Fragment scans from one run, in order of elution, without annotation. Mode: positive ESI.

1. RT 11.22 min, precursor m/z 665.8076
m/z 117.091, i 453
m/z 174.072, i 407
m/z 175.133, i 474
m/z 203.094, i 385
m/z 232.114, i 301
m/z 313.197, i 356
m/z 351.226, i 289
m/z 380.248, i 490
m/z 389.249, i 618
m/z 409.265, i 546
m/z 438.290, i 309
m/z 447.294, i 999
m/z 467.311, i 372
m/z 496.335, i 517
m/z 505.335, i 553
m/z 525.354, i 302
m/z 563.378, i 531
m/z 621.421, i 488

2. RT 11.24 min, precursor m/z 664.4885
m/z 117.090, i 759
m/z 175.133, i 510
m/z 186.124, i 353
m/z 203.095, i 437
m/z 233.174, i 442
m/z 380.246, i 581
m/z 389.251, i 999
m/z 409.274, i 487
m/z 409.771, i 481
m/z 438.290, i 748
m/z 438.792, i 351
m/z 447.297, i 928
m/z 467.309, i 873
m/z 496.334, i 530
m/z 496.835, i 393
m/z 505.337, i 601
m/z 563.378, i 597
m/z 621.419, i 693

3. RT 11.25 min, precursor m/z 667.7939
m/z 117.092, i 41
m/z 175.071, i 27
m/z 175.134, i 35
m/z 186.123, i 30
m/z 249.063, i 33
m/z 313.199, i 26
m/z 380.248, i 47
m/z 389.252, i 58
m/z 409.269, i 47
m/z 438.290, i 54
m/z 447.293, i 65
m/z 467.310, i 49
m/z 496.332, i 55
m/z 505.336, i 71
m/z 554.375, i 30
m/z 563.382, i 52
m/z 621.420, i 53
m/z 667.793, i 999

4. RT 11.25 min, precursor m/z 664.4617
m/z 117.092, i 411
m/z 155.080, i 348
m/z 175.134, i 356
m/z 232.114, i 357
m/z 313.199, i 321
m/z 371.239, i 358
m/z 380.250, i 387
m/z 389.252, i 579
m/z 409.270, i 551
m/z 438.287, i 602
m/z 438.791, i 329
m/z 447.295, i 999
m/z 467.308, i 627
m/z 496.333, i 473
m/z 496.838, i 430
m/z 505.341, i 459
m/z 563.375, i 503
m/z 621.420, i 538

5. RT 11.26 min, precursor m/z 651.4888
m/z 87.046, i 150
m/z 108.086, i 337
m/z 115.076, i 79
m/z 117.092, i 256
m/z 157.120, i 84
m/z 166.127, i 61
m/z 175.132, i 263
m/z 195.149, i 63
m/z 233.173, i 110
m/z 337.105, i 999
m/z 338.109, i 247
m/z 389.252, i 122
m/z 447.294, i 130
m/z 505.335, i 91
m/z 563.374, i 73
m/z 621.419, i 64
m/z 648.112, i 58
m/z 648.457, i 78

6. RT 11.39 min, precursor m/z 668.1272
m/z 87.045, i 91
m/z 117.092, i 74
m/z 157.104, i 72
m/z 175.133, i 124
m/z 233.174, i 63
m/z 351.224, i 60
m/z 380.252, i 96
m/z 389.249, i 105
m/z 409.272, i 60
m/z 438.293, i 79
m/z 447.296, i 92
m/z 467.314, i 75
m/z 496.328, i 80
m/z 505.336, i 98
m/z 563.379, i 86
m/z 583.392, i 47
m/z 621.421, i 134
m/z 668.128, i 999

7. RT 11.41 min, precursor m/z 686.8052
m/z 175.134, i 44
m/z 232.113, i 48
m/z 249.066, i 40
m/z 351.225, i 54
m/z 380.247, i 62
m/z 389.252, i 51
m/z 409.268, i 48
m/z 438.289, i 49
m/z 447.294, i 95
m/z 467.311, i 50
m/z 467.813, i 45
m/z 496.333, i 70
m/z 505.338, i 75
m/z 563.380, i 41
m/z 621.419, i 84
m/z 679.465, i 101
m/z 680.469, i 39
m/z 686.805, i 999

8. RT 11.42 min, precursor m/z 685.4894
m/z 115.076, i 623
m/z 117.092, i 899
m/z 175.133, i 498
m/z 186.127, i 456
m/z 371.244, i 549
m/z 380.245, i 723
m/z 389.248, i 732
m/z 409.268, i 511
m/z 438.287, i 797
m/z 447.292, i 469
m/z 467.309, i 935
m/z 467.819, i 607
m/z 496.336, i 636
m/z 505.339, i 790
m/z 554.372, i 459
m/z 563.384, i 604
m/z 621.417, i 591
m/z 679.456, i 999

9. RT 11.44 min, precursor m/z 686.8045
m/z 117.092, i 49
m/z 157.102, i 47
m/z 175.134, i 41
m/z 351.227, i 42
m/z 371.242, i 40
m/z 380.250, i 64
m/z 389.250, i 60
m/z 409.267, i 105
m/z 409.769, i 38
m/z 438.289, i 66
m/z 447.295, i 89
m/z 467.317, i 43
m/z 496.331, i 70
m/z 505.336, i 70
m/z 563.380, i 52
m/z 621.422, i 78
m/z 679.458, i 68
m/z 686.806, i 999

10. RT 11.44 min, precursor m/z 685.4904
m/z 117.092, i 999
m/z 174.073, i 399
m/z 175.132, i 625
m/z 232.114, i 331
m/z 313.199, i 431
m/z 380.244, i 347
m/z 389.253, i 695
m/z 409.268, i 759
m/z 438.292, i 783
m/z 447.292, i 816
m/z 467.311, i 445
m/z 467.813, i 387
m/z 496.333, i 481
m/z 505.339, i 625
m/z 525.347, i 469
m/z 563.375, i 758
m/z 621.423, i 462
m/z 679.460, i 714

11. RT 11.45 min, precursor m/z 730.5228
m/z 265.255, i 46
m/z 309.279, i 608
m/z 310.281, i 206
m/z 730.526, i 999

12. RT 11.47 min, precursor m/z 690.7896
m/z 174.074, i 40
m/z 209.033, i 50
m/z 283.262, i 50
m/z 307.103, i 46
m/z 563.372, i 47
m/z 621.417, i 49
m/z 679.461, i 47
m/z 686.810, i 120
m/z 687.141, i 968
m/z 687.476, i 999
m/z 687.811, i 698
m/z 688.142, i 187
m/z 688.473, i 77

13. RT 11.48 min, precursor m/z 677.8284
m/z 117.091, i 184
m/z 175.132, i 95
m/z 337.105, i 645
m/z 351.230, i 108
m/z 365.136, i 999
m/z 366.142, i 286
m/z 380.244, i 165
m/z 389.253, i 154
m/z 409.267, i 259
m/z 409.771, i 91
m/z 438.288, i 131
m/z 438.789, i 92
m/z 447.295, i 196
m/z 467.312, i 97
m/z 467.814, i 115
m/z 496.331, i 116
m/z 505.334, i 120
m/z 563.377, i 110

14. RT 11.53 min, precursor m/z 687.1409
m/z 117.092, i 35
m/z 371.242, i 33
m/z 380.247, i 31
m/z 380.750, i 25
m/z 389.249, i 36
m/z 409.270, i 48
m/z 438.291, i 61
m/z 438.792, i 24
m/z 447.296, i 63
m/z 467.308, i 55
m/z 467.816, i 27
m/z 496.330, i 47
m/z 505.336, i 46
m/z 525.355, i 26
m/z 563.377, i 42
m/z 621.422, i 49
m/z 679.467, i 53
m/z 687.142, i 999

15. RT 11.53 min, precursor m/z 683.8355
m/z 117.091, i 672
m/z 186.124, i 401
m/z 351.227, i 450
m/z 366.138, i 407
m/z 380.245, i 510
m/z 389.251, i 651
m/z 409.272, i 597
m/z 409.768, i 446
m/z 438.290, i 636
m/z 438.790, i 403
m/z 447.293, i 780
m/z 467.310, i 635
m/z 496.335, i 718
m/z 505.335, i 999
m/z 525.352, i 485
m/z 563.377, i 703
m/z 621.421, i 523
m/z 679.461, i 611

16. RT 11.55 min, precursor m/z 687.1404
m/z 117.091, i 45
m/z 186.125, i 28
m/z 313.200, i 36
m/z 351.226, i 30
m/z 380.247, i 44
m/z 389.253, i 39
m/z 409.268, i 53
m/z 438.289, i 49
m/z 438.787, i 29
m/z 447.293, i 68
m/z 467.311, i 60
m/z 496.333, i 41
m/z 505.336, i 59
m/z 525.355, i 35
m/z 563.378, i 56
m/z 621.421, i 61
m/z 679.466, i 66
m/z 687.142, i 999

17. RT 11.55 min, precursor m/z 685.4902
m/z 117.092, i 599
m/z 175.133, i 332
m/z 186.123, i 445
m/z 351.226, i 443
m/z 371.242, i 332
m/z 380.246, i 485
m/z 389.252, i 818
m/z 409.267, i 708
m/z 438.290, i 678
m/z 438.793, i 429
m/z 447.293, i 952
m/z 467.309, i 713
m/z 496.329, i 615
m/z 505.336, i 840
m/z 525.351, i 442
m/z 563.378, i 870
m/z 621.420, i 808
m/z 679.463, i 999

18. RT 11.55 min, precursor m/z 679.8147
m/z 117.092, i 293
m/z 175.133, i 233
m/z 186.125, i 194
m/z 233.174, i 175
m/z 331.215, i 162
m/z 337.107, i 457
m/z 365.135, i 999
m/z 366.141, i 226
m/z 380.245, i 194
m/z 389.252, i 369
m/z 409.267, i 204
m/z 438.289, i 380
m/z 447.299, i 283
m/z 467.312, i 218
m/z 496.327, i 163
m/z 505.338, i 248
m/z 525.353, i 181
m/z 563.378, i 227

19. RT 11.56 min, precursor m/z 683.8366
m/z 117.091, i 554
m/z 157.103, i 406
m/z 313.199, i 342
m/z 380.249, i 432
m/z 389.250, i 513
m/z 409.268, i 713
m/z 409.771, i 360
m/z 438.289, i 600
m/z 438.794, i 516
m/z 447.294, i 999
m/z 467.310, i 568
m/z 467.815, i 360
m/z 496.333, i 683
m/z 505.335, i 642
m/z 525.359, i 440
m/z 563.372, i 603
m/z 621.426, i 757
m/z 679.460, i 731

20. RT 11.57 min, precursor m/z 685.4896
m/z 117.090, i 363
m/z 157.103, i 310
m/z 380.246, i 439
m/z 389.252, i 602
m/z 409.268, i 641
m/z 409.771, i 346
m/z 438.287, i 755
m/z 447.295, i 999
m/z 467.309, i 455
m/z 467.809, i 567
m/z 496.327, i 415
m/z 496.837, i 302
m/z 505.335, i 609
m/z 525.352, i 481
m/z 563.378, i 562
m/z 621.423, i 675
m/z 679.461, i 523
m/z 680.471, i 332

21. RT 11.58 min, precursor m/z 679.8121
m/z 117.091, i 160
m/z 175.133, i 166
m/z 233.174, i 149
m/z 337.104, i 439
m/z 338.110, i 142
m/z 351.225, i 151
m/z 365.137, i 999
m/z 366.139, i 373
m/z 380.746, i 145
m/z 389.249, i 240
m/z 409.267, i 189
m/z 438.290, i 191
m/z 447.293, i 222
m/z 467.310, i 284
m/z 496.331, i 223
m/z 505.337, i 248
m/z 525.355, i 204
m/z 621.420, i 172

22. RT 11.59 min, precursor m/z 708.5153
m/z 203.094, i 69
m/z 290.156, i 54
m/z 309.279, i 554
m/z 310.280, i 96
m/z 365.137, i 997
m/z 366.142, i 207
m/z 367.140, i 66
m/z 423.185, i 54
m/z 705.481, i 148
m/z 705.808, i 175
m/z 706.152, i 300
m/z 706.485, i 144
m/z 706.821, i 82
m/z 708.511, i 999

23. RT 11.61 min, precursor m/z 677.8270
m/z 117.092, i 122
m/z 186.123, i 105
m/z 337.106, i 382
m/z 338.113, i 95
m/z 365.137, i 999
m/z 366.138, i 149
m/z 380.245, i 200
m/z 389.253, i 157
m/z 409.268, i 147
m/z 409.773, i 133
m/z 438.288, i 255
m/z 447.293, i 191
m/z 467.313, i 160
m/z 496.327, i 97
m/z 496.833, i 97
m/z 505.335, i 186
m/z 525.352, i 115
m/z 621.418, i 114

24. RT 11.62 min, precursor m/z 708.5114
m/z 115.966, i 54
m/z 203.095, i 65
m/z 309.281, i 272
m/z 310.285, i 70
m/z 365.094, i 45
m/z 365.138, i 999
m/z 366.139, i 227
m/z 367.144, i 57
m/z 705.473, i 158
m/z 705.813, i 299
m/z 706.153, i 350
m/z 706.487, i 228
m/z 706.818, i 198
m/z 708.513, i 605

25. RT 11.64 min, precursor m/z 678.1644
m/z 117.091, i 83
m/z 175.132, i 78
m/z 337.104, i 461
m/z 338.108, i 102
m/z 365.137, i 999
m/z 366.138, i 197
m/z 380.246, i 95
m/z 389.247, i 128
m/z 409.266, i 193
m/z 409.765, i 85
m/z 438.293, i 199
m/z 447.291, i 185
m/z 467.311, i 162
m/z 496.336, i 108
m/z 505.336, i 129
m/z 525.353, i 102
m/z 554.871, i 80
m/z 621.418, i 139

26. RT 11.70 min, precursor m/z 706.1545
m/z 117.091, i 64
m/z 174.072, i 50
m/z 186.126, i 53
m/z 309.279, i 175
m/z 310.281, i 50
m/z 365.136, i 655
m/z 366.142, i 154
m/z 380.244, i 86
m/z 380.749, i 73
m/z 389.249, i 88
m/z 438.293, i 85
m/z 447.292, i 69
m/z 467.314, i 78
m/z 505.339, i 76
m/z 563.380, i 48
m/z 621.424, i 74
m/z 679.458, i 42
m/z 706.153, i 999

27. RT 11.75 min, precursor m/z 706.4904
m/z 117.091, i 57
m/z 175.133, i 52
m/z 365.138, i 249
m/z 366.144, i 39
m/z 389.250, i 40
m/z 409.268, i 62
m/z 409.764, i 38
m/z 438.293, i 47
m/z 438.794, i 38
m/z 447.292, i 52
m/z 467.309, i 55
m/z 496.332, i 43
m/z 505.334, i 39
m/z 525.355, i 49
m/z 563.379, i 54
m/z 621.417, i 48
m/z 679.457, i 50
m/z 706.487, i 999

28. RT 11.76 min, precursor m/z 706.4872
m/z 117.090, i 39
m/z 365.137, i 228
m/z 366.143, i 43
m/z 380.247, i 62
m/z 389.251, i 43
m/z 409.267, i 73
m/z 409.770, i 39
m/z 438.295, i 37
m/z 438.789, i 38
m/z 447.291, i 68
m/z 467.311, i 69
m/z 496.334, i 51
m/z 505.336, i 58
m/z 525.351, i 52
m/z 563.377, i 41
m/z 621.417, i 51
m/z 679.467, i 58
m/z 706.489, i 999

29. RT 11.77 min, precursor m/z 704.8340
m/z 117.091, i 347
m/z 175.133, i 210
m/z 351.227, i 279
m/z 365.136, i 999
m/z 380.252, i 223
m/z 389.253, i 357
m/z 409.266, i 434
m/z 438.288, i 229
m/z 447.288, i 368
m/z 467.312, i 217
m/z 467.816, i 391
m/z 496.336, i 318
m/z 505.331, i 320
m/z 525.356, i 268
m/z 525.850, i 198
m/z 563.380, i 329
m/z 621.417, i 301
m/z 679.458, i 286

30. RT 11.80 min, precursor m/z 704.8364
m/z 117.090, i 226
m/z 175.134, i 191
m/z 365.136, i 999
m/z 366.142, i 211
m/z 380.248, i 345
m/z 389.253, i 447
m/z 409.268, i 253
m/z 409.773, i 191
m/z 438.289, i 248
m/z 447.291, i 284
m/z 467.313, i 357
m/z 467.812, i 209
m/z 496.333, i 368
m/z 496.840, i 204
m/z 505.336, i 343
m/z 563.377, i 233
m/z 621.420, i 465
m/z 679.465, i 383

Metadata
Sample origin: Homo sapiens
Mass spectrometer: maXis
Preparation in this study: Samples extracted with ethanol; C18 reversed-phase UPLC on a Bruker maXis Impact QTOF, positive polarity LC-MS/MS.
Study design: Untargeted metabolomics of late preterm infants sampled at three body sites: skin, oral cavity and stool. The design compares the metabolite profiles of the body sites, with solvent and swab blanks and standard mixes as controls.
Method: C18 RP-UPLC maXis Impact positive mode
Material: feces
Clinical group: healthy late preterm infant
Tags: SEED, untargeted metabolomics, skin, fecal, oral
